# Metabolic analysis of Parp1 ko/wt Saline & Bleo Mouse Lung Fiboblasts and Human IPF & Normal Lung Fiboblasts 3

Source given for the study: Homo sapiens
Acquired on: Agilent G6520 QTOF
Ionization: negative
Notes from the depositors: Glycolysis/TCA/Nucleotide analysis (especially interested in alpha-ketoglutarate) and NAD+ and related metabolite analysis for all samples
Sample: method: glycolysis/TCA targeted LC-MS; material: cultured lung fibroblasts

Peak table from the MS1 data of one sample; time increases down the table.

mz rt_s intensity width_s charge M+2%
235.179 1294 6.0e2 22 - -
171.132 1294 5.3e2 6 - -
989.016 1294 5.2e2 18 - -
909.056 1294 5.1e2 34 - -
960.992 1294 5.0e2 9 - -
276.932 1295 7.7e2 51 - -
314.907 1296 8.8e2 29 - -
364.887 1296 8.7e2 55 - -
227.200 1296 7.2e2 28 - -
212.929 1296 6.2e2 34 - -
248.044 1297 8.0e2 27 - -
284.264 1297 7.4e2 9 - -
1007.983 1297 6.6e2 7 - -
177.038 1297 5.7e2 18 - -
1010.017 1297 5.3e2 30 - -
310.901 1299 9.7e2 52 - -
272.885 1299 8.2e2 9 - -
171.135 1299 7.1e2 12 - -
219.844 1299 6.6e2 13 - -
173.078 1299 6.0e2 14 - -
287.909 1301 6.6e2 4 - -
470.254 1301 6.5e2 51 - -
274.051 1301 6.1e2 11 - -
299.007 1303 5.3e2 10 - -
208.069 1304 8.2e2 36 - -
160.840 1306 6.1e2 36 - -
186.975 1306 5.3e2 8 - -
192.957 1306 5.2e2 14 - -
728.990 1306 4.9e2 14 - -
116.971 1307 8.6e2 16 - -
121.028 1307 7.8e2 10 - -
489.274 1307 6.3e2 6 - -
223.020 1308 8.0e2 11 - -
305.022 1308 6.2e2 14 - -
241.217 1311 8.2e2 13 - -
195.035 1313 6.4e2 10 - -
909.053 1313 5.6e2 18 - -
196.903 1313 5.1e2 29 - -
186.971 1314 7.2e2 36 - -
310.901 1314 6.6e2 6 - -
